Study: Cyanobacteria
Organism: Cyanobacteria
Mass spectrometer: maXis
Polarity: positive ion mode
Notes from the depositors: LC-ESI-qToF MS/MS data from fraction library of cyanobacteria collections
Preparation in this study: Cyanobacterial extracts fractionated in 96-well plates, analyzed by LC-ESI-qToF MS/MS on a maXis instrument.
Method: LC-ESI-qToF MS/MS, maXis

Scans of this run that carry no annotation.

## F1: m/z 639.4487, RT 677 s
[143.1358[532] 193.2072[652] 227.0636[804] 231.2002[511] 346.3216[467] 371.3551[576] 379.4224[511] 379.9965[630] 387.4555[608] 419.1324[521] 427.3757[467] 553.5826[576] 555.7766[489] 558.5204[478] 570.5947[869] 576.6444[511] 636.8275[999] 637.6890[543]]

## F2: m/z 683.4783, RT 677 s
[130.0513[525] 159.0404[838] 160.0442[494] 201.1560[545] 227.0604[999] 243.2912[484] 244.0587[555] 261.2328[444] 365.9810[515] 431.1383[484] 455.4926[505] 480.0464[464] 488.6544[464] 520.8350[525] 613.6475[686] 617.8165[938] 651.2160[454] 672.7713[474]]

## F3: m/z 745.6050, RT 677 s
[159.0411[810] 227.0621[999] 335.3417[510] 363.0926[599] 402.1213[559] 407.1449[470] 470.1761[480] 494.8074[669] 543.1927[450] 551.9681[559] 575.7318[590] 662.6900[510] 676.7267[440] 723.9015[430] 741.8181[839] 743.0613[440] 743.1958[500] 743.3710[430]]

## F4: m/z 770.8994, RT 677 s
[121.0445[132] 159.0442[132] 201.0714[143] 227.0605[999] 266.0895[137] 282.3389[137] 363.1005[358] 395.7984[172] 431.1205[442] 470.1701[137] 499.1371[415] 501.6005[129] 567.1608[207] 579.5829[170] 635.1827[148] 696.8985[148] 703.2012[132] 705.3049[129]]

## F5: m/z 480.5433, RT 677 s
[127.0969[187] 135.1788[223] 146.1400[183] 160.1651[158] 182.9899[171] 227.0634[207] 234.0418[158] 305.3177[187] 343.3904[171] 379.1317[179] 397.3483[158] 411.3569[179] 441.5092[999] 442.5157[357] 443.5150[179] 478.4738[158] 478.5536[183] 478.6954[162]]

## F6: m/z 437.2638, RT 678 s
[144.1364[448] 149.0569[561] 184.9411[408] 216.9773[458] 227.0205[418] 231.9954[510] 233.0364[479] 252.9437[408] 273.1633[408] 295.2262[397] 301.0410[591] 320.9458[999] 367.3904[448] 371.2581[672] 372.2588[846] 434.3943[958] 435.3338[500] 435.4037[856]]

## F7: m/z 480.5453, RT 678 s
[83.1033[203] 169.1971[203] 184.9297[343] 209.1800[227] 228.2841[410] 229.2872[193] 271.0392[203] 278.1595[179] 331.3148[241] 342.3493[246] 345.2351[193] 345.3201[290] 404.4287[198] 411.0840[227] 411.3302[188] 441.4032[999] 442.4344[280] 477.4920[208]]

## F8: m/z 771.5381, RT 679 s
[158.9998[301] 227.0063[999] 266.0232[169] 287.2581[121] 295.0121[264] 363.0096[337] 371.1835[127] 385.2809[129] 398.9400[145] 418.2290[132] 431.0197[340] 432.0208[134] 499.0238[237] 567.0259[327] 613.4644[137] 635.0319[184] 768.9332[221] 769.6702[150]]

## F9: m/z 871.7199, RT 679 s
[226.9508[516] 394.3027[138] 430.9133[339] 438.5000[140] 455.3183[396] 469.3458[210] 513.3086[138] 560.4305[145] 585.4434[310] 586.3130[147] 605.2905[181] 641.4304[145] 769.5623[999] 770.5643[461] 772.5686[142] 867.6245[149] 869.5790[228] 869.6472[244]]

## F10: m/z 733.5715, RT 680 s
[98.0391[373] 119.0502[452] 158.9609[417] 226.9504[608] 234.1239[417] 253.2185[382] 323.2114[408] 362.9273[391] 430.9122[999] 524.8609[425] 602.4395[469] 662.3094[425] 729.5362[825] 731.4059[469] 731.4492[764] 731.5112[564] 731.5320[678] 731.5899[599]]

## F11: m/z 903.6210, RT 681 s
[227.0092[720] 228.0304[256] 363.0216[229] 421.3505[187] 431.0329[227] 494.6901[185] 499.0340[319] 547.4060[300] 548.3987[222] 575.4094[999] 576.4152[573] 606.4291[243] 635.0358[361] 661.4658[600] 662.4761[216] 703.0403[218] 901.7823[363] 901.9269[231]]

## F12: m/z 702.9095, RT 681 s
[91.0002[192] 130.0150[206] 159.0046[450] 227.0077[999] 228.0115[254] 295.0080[262] 363.0222[936] 431.0242[918] 499.0318[251] 500.0258[258] 549.4515[192] 562.5635[192] 567.0255[232] 635.6764[302] 636.6891[232] 684.7252[276] 699.1689[387] 699.6708[276]]

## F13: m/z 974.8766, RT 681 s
[227.0096[136] 278.2863[73] 295.0222[67] 363.0149[100] 364.0272[67] 431.0266[275] 453.3924[80] 494.6912[999] 495.6932[244] 496.6974[83] 552.7407[72] 557.6320[76] 568.4656[69] 694.0373[70] 839.0544[84] 907.5585[74] 956.8608[70] 971.9288[133]]

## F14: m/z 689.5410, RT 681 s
[150.1691[628] 150.1862[705] 221.1102[602] 224.9862[705] 227.0090[999] 247.2567[769] 257.1653[666] 313.2914[615] 355.1732[653] 362.3697[589] 363.0123[756] 420.9828[679] 489.9037[628] 621.6290[922] 640.7142[705] 687.5612[833] 687.6865[628] 687.9579[769]]

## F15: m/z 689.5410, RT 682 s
[149.1721[576] 159.0461[599] 169.1647[517] 227.0662[999] 271.2854[599] 282.0787[552] 287.2945[552] 334.4106[541] 419.1473[928] 421.1139[611] 464.4995[611] 525.5700[576] 555.1764[541] 620.4965[529] 660.2447[529] 686.8464[940] 687.7230[599] 687.8444[564]]

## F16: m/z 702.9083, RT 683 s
[159.0491[229] 161.1432[138] 227.0667[999] 279.3041[135] 283.3405[145] 295.0948[224] 354.8055[140] 363.1143[581] 379.3237[116] 431.1347[714] 499.1561[148] 567.1841[145] 589.7584[126] 636.8438[155] 637.8463[118] 699.7682[121] 699.8434[202] 699.9150[126]]

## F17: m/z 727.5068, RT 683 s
[111.1454[473] 182.0481[631] 227.0668[999] 228.0752[494] 238.2292[484] 252.9987[641] 256.0664[536] 301.2870[462] 318.2984[599] 349.3785[494] 421.0947[473] 459.3998[505] 573.7424[473] 683.3054[578] 685.7847[746] 686.7819[694] 725.8222[536] 725.8613[810]]

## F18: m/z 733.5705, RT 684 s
[166.1799[268] 227.0661[999] 291.3361[288] 327.2421[273] 342.4040[304] 360.1118[283] 363.1049[633] 431.1344[438] 448.1393[294] 465.5683[268] 499.1448[340] 683.0555[278] 698.8467[412] 729.9332[345] 731.3442[273] 731.7961[381] 731.9016[541] 731.9791[428]]

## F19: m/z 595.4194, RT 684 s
[165.1474[391] 173.1777[582] 184.9851[382] 227.0639[609] 289.2377[481] 295.0859[409] 345.2941[481] 349.3524[463] 363.1122[663] 393.1322[391] 492.7957[509] 496.8280[418] 506.8084[491] 525.5513[999] 527.5706[436] 587.7008[400] 593.6578[563] 593.8162[563]]

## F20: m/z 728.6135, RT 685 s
[121.1265[500] 172.2099[434] 194.1069[426] 211.1608[475] 227.0664[999] 231.2183[541] 244.2578[475] 293.3620[393] 321.0305[385] 362.3818[393] 374.3545[393] 459.0628[377] 525.6019[401] 541.6769[401] 593.1176[516] 647.9251[385] 725.9246[573] 726.9761[516]]

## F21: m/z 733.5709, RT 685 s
[227.0646[911] 266.0931[345] 363.1096[829] 431.1369[999] 494.8159[267] 567.1830[391] 569.6093[336] 596.0886[244] 647.7420[262] 698.8377[368] 699.3400[331] 699.8385[364] 700.7949[253] 729.9555[350] 730.9295[272] 731.7786[534] 731.8336[359] 731.9199[493]]

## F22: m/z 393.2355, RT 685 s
[91.0195[500] 149.1017[599] 192.0326[656] 198.0818[628] 258.1698[799] 280.1697[671] 338.3169[571] 352.1485[585] 390.4098[528] 390.4650[599] 391.3456[956] 391.3885[999] 391.4398[556]]

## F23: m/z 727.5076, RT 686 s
[183.1967[721] 228.0709[645] 253.0069[999] 257.2016[607] 271.2166[632] 295.1000[670] 337.1134[594] 423.5110[594] 431.1439[607] 465.4997[632] 487.5501[619] 571.6418[670] 645.6395[682] 655.8739[619] 671.9166[619] 685.8090[948] 686.7745[771] 699.3307[670]]

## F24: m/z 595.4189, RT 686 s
[166.1749[490] 184.9857[490] 243.2572[539] 245.0332[470] 249.0503[431] 253.0051[529] 301.3631[441] 324.0919[421] 364.1232[441] 426.3998[450] 441.5386[470] 458.1593[441] 493.7983[450] 509.5153[431] 525.5547[509] 526.7938[431] 540.1956[431] 593.8006[999]]

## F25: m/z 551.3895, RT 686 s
[122.1587[432] 123.1636[461] 135.0667[432] 171.1589[538] 199.2039[452] 216.2151[442] 259.2424[596] 283.0826[519] 366.9547[432] 465.4761[778] 481.5032[836] 504.6005[461] 520.1083[423] 548.7539[432] 549.1381[480] 549.5599[720] 549.6063[509] 549.6467[999]]

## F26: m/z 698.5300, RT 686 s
[139.1501[197] 159.0452[266] 203.1707[151] 227.0681[999] 363.1092[348] 431.1323[480] 448.1425[187] 470.1840[154] 499.1594[214] 561.6442[161] 563.2208[154] 567.1777[283] 668.2427[174] 694.8408[207] 695.8411[194] 696.3318[158] 696.7715[168] 696.8431[217]]

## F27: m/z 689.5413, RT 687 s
[159.0433[785] 560.7554[889] 686.8882[999]]

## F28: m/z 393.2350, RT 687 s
[124.0022[392] 149.0602[377] 159.0420[259] 227.0646[466] 235.2430[259] 316.3268[281] 349.3784[274] 390.3466[370] 390.3820[289] 390.4555[296] 391.3942[999] 391.4522[289]]

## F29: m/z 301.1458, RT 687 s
[147.1924[705] 184.9881[490] 222.0965[842] 232.2181[999] 233.0972[803] 254.2317[784] 283.3165[666] 299.2678[646] 299.3488[960]]

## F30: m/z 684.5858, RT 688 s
[147.1407[737] 225.1530[485] 242.2268[504] 255.2826[495] 319.3353[485] 359.2147[679] 363.1124[553] 469.5606[485] 545.6435[485] 563.6382[999] 614.6523[611] 616.8058[931] 617.8121[543] 667.8516[631] 670.5633[495] 680.8149[553] 682.7286[495] 682.9011[621]]

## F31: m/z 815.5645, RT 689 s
[132.1580[379] 179.0839[403] 227.0643[999] 229.2182[341] 372.0155[364] 380.4205[426] 431.4980[341] 513.3196[395] 535.5405[348] 543.1819[341] 574.7949[372] 701.7659[697] 701.7809[642] 702.7727[565] 702.8861[348] 782.3909[348] 801.5823[372] 813.9493[852]]

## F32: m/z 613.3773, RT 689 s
[122.1646[744] 147.1200[581] 159.0426[999] 167.1380[581] 227.0672[546] 239.2188[604] 244.0705[511] 276.0163[546] 279.2999[534] 357.3661[616] 373.2950[593] 437.4602[523] 465.1289[523] 477.4486[523] 480.1272[511] 480.6813[674] 567.2557[651] 610.7635[779]]

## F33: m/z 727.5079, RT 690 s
[123.1518[464] 151.1750[526] 179.1076[438] 203.1553[394] 227.0069[719] 227.1908[456] 227.2597[543] 228.2660[403] 289.2920[438] 337.3994[500] 482.3802[394] 499.4809[394] 621.5569[447] 635.5431[412] 685.6107[999] 686.6127[657] 698.6581[534] 724.7839[622]]

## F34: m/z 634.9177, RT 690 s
[105.0275[128] 125.1432[130] 159.0025[193] 169.1678[108] 227.0102[999] 363.0179[624] 402.0443[134] 431.0234[321] 499.0233[321] 503.5782[108] 529.4297[108] 569.4466[164] 583.7832[118] 587.5015[106] 587.6209[132] 588.6315[136] 609.5874[102] 632.6805[102]]

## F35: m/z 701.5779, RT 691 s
[158.9636[253] 226.9513[366] 294.9442[154] 362.9286[239] 430.9129[999] 498.9008[231] 566.8898[252] 634.8870[92] 697.4215[106] 697.9765[99] 698.4894[449] 698.6339[109] 698.9285[102] 698.9844[325] 699.4951[362] 699.5356[413] 699.9700[110] 699.9855[113]]

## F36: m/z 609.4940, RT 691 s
[144.0635[290] 158.9645[303] 189.1497[309] 231.1978[296] 249.1657[322] 282.3109[651] 283.2671[567] 322.0641[303] 322.3534[316] 341.0202[342] 341.2146[999] 379.2088[309] 401.9423[374] 472.8949[438] 473.1172[296] 606.4840[483] 607.4150[432] 607.4927[296]]

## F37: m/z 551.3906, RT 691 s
[139.1147[258] 150.1309[247] 182.1329[236] 240.2674[242] 254.2842[328] 279.8943[236] 282.3133[414] 425.2103[285] 464.5147[349] 481.2641[999] 508.5414[247] 510.4947[247] 548.2488[258] 548.5853[365] 549.2955[242] 549.3520[371] 549.4744[371] 549.7269[274]]

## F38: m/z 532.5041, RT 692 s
[165.0151[223] 226.9526[999] 243.0903[180] 268.2946[197] 294.9400[276] 301.0651[171] 347.1256[232] 349.1798[193] 398.3622[346] 399.3635[193] 453.7884[232] 461.7289[188] 476.4143[175] 489.4268[201] 525.2988[206] 529.3168[390] 530.4929[188] 530.8459[175]]

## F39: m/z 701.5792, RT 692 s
[44.9162[86] 158.9633[323] 226.9512[453] 227.9592[80] 294.9384[101] 321.1767[80] 362.9241[177] 430.9129[999] 498.9015[185] 566.8909[154] 634.8793[92] 669.4570[85] 697.6566[74] 698.4905[420] 698.9834[493] 699.4141[78] 699.5355[521] 699.9879[72]]

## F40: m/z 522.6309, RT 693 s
[100.0751[138] 185.0340[129] 196.1122[132] 254.8772[141] 268.2682[155] 270.3156[222] 284.2926[135] 287.8908[138] 320.8703[172] 385.1880[129] 395.2315[152] 436.4863[169] 455.3061[152] 464.5178[203] 480.5112[999] 485.2919[146] 488.4714[163] 518.2435[172]]

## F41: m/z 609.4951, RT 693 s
[134.9992[214] 158.9704[244] 226.9484[334] 283.2646[579] 294.9534[214] 295.1995[262] 341.2084[999] 342.2410[227] 365.0247[214] 401.9897[266] 402.9507[232] 469.9326[219] 520.5895[214] 573.3353[214] 590.3527[249] 603.1280[236] 606.5275[253] 607.4294[232]]

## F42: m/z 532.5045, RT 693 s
[158.9618[699] 201.0872[383] 226.9506[899] 227.9550[441] 282.3167[366] 325.0563[441] 362.9263[433] 363.1489[400] 394.8914[383] 398.3650[441] 457.3218[425] 461.0360[375] 473.3592[558] 529.3926[383] 529.4661[466] 529.5549[524] 529.8210[999] 530.3107[558]]

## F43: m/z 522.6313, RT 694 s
[207.1113[290] 220.2111[302] 268.3010[278] 270.3164[925] 282.2727[339] 321.9743[290] 352.3613[284] 374.3180[278] 385.1448[308] 456.4920[278] 464.5114[290] 468.7375[296] 480.5128[999] 492.3095[302] 519.5850[327] 520.3337[518] 520.4807[284] 520.8376[284]]

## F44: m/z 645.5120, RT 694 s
[107.0714[434] 123.1009[462] 137.0380[415] 226.9534[999] 243.0806[650] 266.1861[453] 271.2719[434] 283.0757[594] 293.2025[462] 310.3089[415] 357.2568[434] 362.9211[453] 439.2302[500] 481.3240[471] 507.1259[462] 575.4881[443] 643.3600[915] 643.5550[537]]

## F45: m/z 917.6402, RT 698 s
[494.8078[146] 515.4912[200] 531.4980[313] 589.5643[510] 590.5674[300] 591.5430[896] 592.5507[284] 593.5519[140] 607.5746[170] 659.6086[189] 674.6319[222] 675.6443[999] 676.6459[440] 677.6298[330] 678.6277[400] 887.9760[167] 900.9982[146] 915.1017[162]]

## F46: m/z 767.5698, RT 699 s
[133.0922[168] 159.0396[243] 227.0587[999] 291.3253[152] 363.1156[174] 413.3080[149] 431.1208[532] 463.5325[283] 464.0831[168] 464.5344[180] 476.7582[168] 499.1408[423] 543.5311[255] 544.5334[327] 591.5992[149] 635.1772[243] 655.7071[544] 765.9263[215]]

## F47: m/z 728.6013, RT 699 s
[227.0688[560] 289.3175[571] 301.3648[527] 315.2568[593] 327.1284[527] 364.1052[494] 456.2139[527] 459.5276[527] 525.0806[747] 591.7856[999] 593.2707[494] 642.0882[571] 659.8526[494] 685.7708[516] 686.7702[724] 687.7679[582] 688.6713[483] 725.8605[571]]

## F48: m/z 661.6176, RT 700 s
[227.0596[390] 227.0840[275] 252.9982[300] 255.0061[235] 271.0223[245] 363.1339[265] 437.4454[240] 495.5109[255] 591.7719[999] 592.7803[250] 595.7319[265] 615.8580[405] 616.8611[465] 658.6812[460] 658.8975[240] 659.7101[315] 659.7964[374] 659.8380[335]]

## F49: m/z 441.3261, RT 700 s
[199.1844[463] 227.0660[475] 228.0629[463] 305.3381[768] 308.3786[536] 315.2996[548] 356.3496[487] 371.3437[487] 371.4077[585] 372.3424[475] 373.4359[487] 375.4542[451] 399.4499[487] 400.3092[439] 438.7224[560] 439.3766[999] 439.4486[865] 439.7180[743]]

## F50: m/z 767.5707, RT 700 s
[197.2479[173] 227.0612[999] 228.0629[188] 363.1004[530] 368.2917[166] 401.4585[213] 431.1234[351] 463.5326[484] 499.1390[361] 543.5276[552] 544.5368[324] 545.5279[170] 567.1624[459] 635.1916[207] 655.7081[419] 656.7111[314] 765.8259[219] 765.8981[210]]

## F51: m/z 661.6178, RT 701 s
[203.2417[333] 227.0608[829] 231.8055[295] 238.2656[289] 271.2261[333] 363.1033[421] 470.1623[314] 496.4772[364] 525.0810[333] 591.7779[747] 592.7759[867] 615.8624[999] 616.8911[471] 658.4500[383] 658.7051[452] 659.6002[389] 659.7142[660] 659.8718[710]]

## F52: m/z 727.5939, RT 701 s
[227.0645[770] 310.3478[572] 325.0403[489] 363.1021[500] 370.3918[458] 401.4609[489] 421.0900[520] 500.4843[760] 523.2126[572] 525.0797[510] 591.7801[999] 612.6627[927] 657.6841[687] 686.7634[531] 708.8712[468] 714.6223[614] 720.7706[531] 724.8510[874]]

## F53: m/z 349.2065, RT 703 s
[136.1803[565] 157.7982[539] 195.0095[486] 261.0427[460] 266.0935[592] 279.2831[500] 347.2988[999] 347.3514[592] 347.3592[947]]

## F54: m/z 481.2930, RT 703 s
[111.0962[326] 122.1660[293] 127.1327[246] 133.1521[333] 141.0830[266] 149.0076[253] 159.0408[306] 279.2732[266] 283.2523[313] 311.2546[220] 393.3939[273] 411.3125[240] 419.4171[253] 441.5078[999] 442.5041[320] 449.6906[260] 452.3876[380] 479.6708[466]]

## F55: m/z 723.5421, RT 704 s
[133.1635[99] 227.0567[97] 251.1809[81] 357.4125[200] 419.4813[227] 448.4378[86] 494.8156[114] 499.4828[999] 500.4847[447] 591.7810[86] 611.6635[646] 612.6724[317] 657.6793[148] 685.7598[104] 687.2729[97] 720.1694[119] 721.0809[107] 721.8232[89]]

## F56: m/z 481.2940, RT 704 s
[215.1977[204] 239.2623[167] 275.1043[177] 285.2795[195] 305.1227[223] 333.3687[190] 375.4159[190] 392.3761[181] 421.4294[209] 422.3739[190] 434.4782[181] 441.5105[999] 442.5120[251] 464.7328[177] 476.6633[186] 478.5121[200] 479.5098[325] 479.5805[260]]

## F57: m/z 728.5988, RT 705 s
[227.0615[480] 255.1843[393] 352.3444[440] 373.4495[646] 375.4606[353] 411.4009[353] 420.4774[426] 499.4952[493] 500.4864[640] 501.4937[533] 685.7698[706] 686.7684[473] 724.8494[999] 725.8463[586] 726.8365[540] 726.8585[560] 726.9698[440] 727.0220[493]]

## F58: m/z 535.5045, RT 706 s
[227.0614[999] 266.0935[990] 304.3096[414] 409.4048[540] 410.9852[504] 431.1189[504] 452.0154[414] 464.7531[468] 481.4897[432] 492.7325[450] 494.7740[891] 499.1289[441] 532.6064[405] 532.7297[405] 533.1122[414] 533.6249[423] 533.6424[531] 533.8303[999]]

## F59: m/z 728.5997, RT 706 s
[91.0189[266] 136.1804[214] 159.0409[342] 219.0222[258] 227.0701[290] 373.4480[572] 374.4541[254] 473.1238[222] 500.4877[504] 501.4825[548] 591.7812[326] 612.6740[262] 685.7642[785] 686.7748[652] 690.5699[209] 724.8486[999] 725.7478[222] 725.8420[516]]

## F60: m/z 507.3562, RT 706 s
[183.0544[427] 227.0602[328] 227.1711[351] 287.2901[450] 421.3845[313] 437.4428[999] 438.4389[625] 442.5151[366] 460.1900[343] 466.7220[412] 478.3075[374] 492.7214[389] 493.4442[290] 504.5709[480] 504.7511[343] 505.5758[785] 505.6675[427] 505.7901[793]]

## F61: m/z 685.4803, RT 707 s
[159.0410[123] 173.2177[97] 200.1944[102] 227.0622[210] 257.2299[125] 274.2929[104] 301.1512[99] 386.0695[112] 438.4539[106] 461.5084[125] 497.5072[112] 527.0950[93] 530.2896[102] 532.7264[95] 534.3126[119] 593.1216[106] 630.6560[95] 683.7668[999]]

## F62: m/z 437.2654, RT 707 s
[126.1270[506] 149.0928[584] 150.1032[584] 233.0287[869] 233.0956[571] 303.1372[532] 313.6690[480] 321.0220[791] 335.3707[493] 341.2909[558] 349.3432[571] 367.3797[623] 371.3374[597] 371.4426[493] 403.4583[636] 434.5001[700] 435.3376[545] 435.4980[999]]

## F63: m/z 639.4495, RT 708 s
[165.0945[610] 217.0296[583] 227.0649[818] 229.0773[763] 233.1843[610] 244.2483[777] 267.0817[652] 271.1012[680] 301.1132[597] 363.1001[818] 390.4545[597] 428.4378[708] 521.8300[777] 553.5635[680] 569.5858[999] 594.4069[610] 637.7138[860] 637.7842[777]]

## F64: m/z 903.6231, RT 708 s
[460.4469[279] 461.4514[165] 492.4900[470] 493.4944[119] 505.4677[188] 519.4890[423] 520.4965[999] 521.5012[316] 547.5319[131] 548.5411[223] 575.5432[119] 593.5627[159] 606.5753[685] 607.5804[259] 635.5944[202] 703.6862[107] 886.9865[133] 887.9880[128]]

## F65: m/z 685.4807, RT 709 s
[145.0638[69] 175.0194[70] 227.0630[173] 248.2337[62] 266.2819[73] 267.0978[64] 293.3098[64] 351.4258[70] 521.5159[97] 524.9307[64] 615.6349[64] 619.6606[66] 664.1195[64] 664.7798[67] 665.7795[62] 682.7457[95] 683.0318[67] 683.7601[999]]

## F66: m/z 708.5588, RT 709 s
[135.0769[59] 383.3227[79] 439.4149[280] 440.4143[85] 495.5038[999] 496.5093[292] 497.5122[109] 551.5932[395] 552.5969[315] 553.5936[163] 607.6840[247] 608.6865[81] 663.7715[668] 664.7761[294] 665.7809[256] 704.8560[141] 705.8578[62] 706.8462[59]]

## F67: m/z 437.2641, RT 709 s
[157.1912[274] 166.1652[218] 257.2233[200] 301.1130[172] 321.0218[260] 354.2899[195] 371.3376[353] 372.3444[191] 399.3978[205] 434.4929[441] 435.4402[284] 435.4926[999]]

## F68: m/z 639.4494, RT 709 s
[159.0358[341] 174.1095[372] 184.1980[418] 266.0935[379] 418.4720[364] 432.1273[349] 438.0827[379] 475.4297[434] 501.1274[349] 537.7547[356] 569.5862[999] 570.5959[488] 591.5974[550] 598.2659[434] 607.6993[372] 636.5980[349] 636.9806[379] 637.6911[434]]

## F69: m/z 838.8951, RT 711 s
[112.9395[67] 173.1613[999] 174.1613[111] 175.1695[73] 176.2064[92] 177.2251[64] 227.0591[420] 312.2779[64] 363.0981[110] 434.4901[77] 470.1425[88] 499.1408[62] 508.5380[65] 567.1638[160] 579.6397[65] 635.1744[141] 703.2001[200] 771.8640[82]]

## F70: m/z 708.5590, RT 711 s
[383.3280[37] 419.4386[18] 439.4142[173] 440.4218[47] 495.5063[720] 496.5088[223] 497.5097[53] 551.5960[333] 552.5997[151] 553.6044[32] 607.6836[161] 608.6882[57] 663.7763[999] 664.7801[463] 665.7833[118] 666.7761[21] 705.8641[14] 706.8321[15]]

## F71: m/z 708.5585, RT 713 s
[364.3543[15] 383.3246[50] 439.4155[191] 440.4241[63] 495.5073[646] 496.5104[215] 497.5122[42] 498.5309[13] 551.5961[490] 552.6023[121] 553.6027[30] 607.6864[156] 608.6899[64] 609.6954[15] 663.7765[999] 664.7794[437] 665.7839[100] 666.7872[27]]

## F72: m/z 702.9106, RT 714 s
[159.0013[112] 163.1478[108] 227.0062[580] 339.3000[95] 363.0154[176] 383.2758[134] 393.3985[91] 431.0223[999] 439.3106[214] 455.3873[97] 495.3847[801] 499.0306[353] 551.4587[443] 567.0270[166] 607.5340[207] 635.0278[101] 663.6144[227] 699.7423[121]]

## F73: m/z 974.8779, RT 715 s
[163.0462[125] 227.0059[494] 299.2845[133] 309.2024[164] 311.2628[160] 313.2837[516] 315.1829[999] 315.3010[470] 363.0175[293] 431.0157[127] 559.5672[125] 635.0223[125] 674.0466[135] 703.0320[219] 771.0392[234] 772.0539[155] 839.0499[166] 971.8264[133]]

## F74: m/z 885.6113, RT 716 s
[122.0939[361] 158.9642[581] 217.1056[999] 218.1087[730] 226.9509[609] 227.9560[489] 241.2009[361] 430.9036[638] 453.5205[361] 609.2617[404] 674.4757[397] 685.4645[404] 699.5060[539] 770.8549[468] 815.5004[383] 825.5438[383] 881.6194[425] 883.6903[531]]
